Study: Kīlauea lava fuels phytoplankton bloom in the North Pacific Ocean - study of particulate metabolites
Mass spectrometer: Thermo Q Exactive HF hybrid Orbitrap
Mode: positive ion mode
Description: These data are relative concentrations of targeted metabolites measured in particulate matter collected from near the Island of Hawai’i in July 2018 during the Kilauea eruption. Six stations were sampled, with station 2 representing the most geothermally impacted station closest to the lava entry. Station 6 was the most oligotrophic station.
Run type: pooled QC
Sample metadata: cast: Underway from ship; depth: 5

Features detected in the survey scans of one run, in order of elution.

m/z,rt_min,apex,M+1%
141.0512,0.52,4.5e5,-
136.0619,0.52,3.8e5,-
164.0673,0.52,3.5e5,-
109.0764,0.53,5.4e5,-
114.9718,0.53,4.4e5,-
189.9591,0.53,3.4e5,-
137.9876,0.53,2.9e5,-
112.0873,0.53,2.9e5,-
90.9482,0.53,2.4e5,-
151.0979,0.53,2.2e5,-
159.9648,0.53,1.9e5,-
133.9270,0.53,1.7e5,-
114.9645,0.53,1.5e5,-
107.9508,0.53,1.4e5,-
166.9432,0.53,1.3e5,-
135.9455,0.53,1.0e5,-
173.9887,0.53,7.4e4,-
144.0236,0.53,7.2e4,-
102.1282,0.53,7.1e4,-
167.9820,0.53,7.0e4,-
125.9612,0.53,6.8e4,-
186.9928,0.53,6.7e4,-
129.9514,0.53,6.2e4,-
105.9542,0.53,6.1e4,-
139.9633,0.53,6.1e4,-
294.8630,0.53,5.9e4,-
275.8890,0.53,5.5e4,-
168.9402,0.53,4.8e4,-
150.0142,0.53,3.6e5,-
122.0195,0.53,3.5e5,-
146.9614,0.53,2.8e5,-
227.9828,0.53,2.4e5,-
354.0333,0.53,1.8e5,-
196.0480,0.53,1.7e5,21
151.9374,0.53,1.5e5,-
123.9646,0.53,1.3e5,-
139.9822,0.53,1.3e5,-
103.9560,0.53,1.3e5,-
191.9561,0.53,1.0e5,-
184.9610,0.53,8.1e4,-
127.9669,0.53,7.2e4,-
99.0921,0.53,7.0e4,-
163.9403,0.53,7.0e4,-
187.9596,0.53,6.2e4,-
129.9542,0.53,6.1e4,-
207.9252,0.53,5.9e4,-
125.0235,0.53,5.1e4,-
165.0458,0.53,5.0e4,-
316.0528,0.53,4.4e4,-
282.8567,0.53,3.8e4,-
208.1333,0.53,3.5e4,-
145.0353,0.54,9.2e5,5
149.9404,0.54,4.8e5,-
121.9664,0.54,2.7e5,-
173.0302,0.54,2.5e5,-
109.0227,0.54,2.3e5,-
97.5149,0.54,1.5e5,-
204.9668,0.54,1.3e5,-
293.9996,0.54,8.4e4,-
196.0169,0.54,6.4e4,-
229.0032,0.54,6.2e4,-
214.0639,0.54,5.1e4,-
191.9780,0.54,4.2e4,-
104.0091,0.54,3.5e4,-
174.9535,0.54,5.5e5,-
110.5220,0.54,3.3e5,-
97.0289,0.54,3.0e5,-
130.0864,0.54,1.8e5,-
255.0111,0.54,9.1e4,-
110.5190,0.54,6.8e4,-
200.1466,0.54,6.5e4,-
104.0710,0.54,6.4e4,-
98.9846,0.54,6.2e4,-
116.0790,0.54,5.5e4,-
232.1198,0.54,4.5e4,-
155.9873,0.54,3.5e4,-
108.0448,0.55,5.4e5,-
213.9830,0.55,2.0e5,-
178.1227,0.55,1.5e5,-
96.0530,0.55,1.1e5,-
198.0106,0.55,8.9e4,-
130.0945,0.55,6.7e4,-
217.9539,0.55,6.0e4,-
231.0190,0.55,6.0e4,-
184.0431,0.55,4.0e4,-
152.9949,0.55,2.4e5,-
339.0688,0.55,1.1e5,-
195.1210,0.55,1.1e5,-
158.9811,0.55,1.0e5,-
174.9946,0.55,1.0e5,-
188.5635,0.55,8.9e4,-
173.9597,0.55,7.2e4,-
209.1536,0.55,5.9e4,-
168.9606,0.55,5.9e4,-
112.0760,0.55,5.2e4,-
139.0390,0.55,5.2e4,-
185.1171,0.55,5.2e4,-
151.0751,0.55,4.8e4,-
200.0076,0.55,3.9e4,-
119.0494,0.55,3.6e4,-
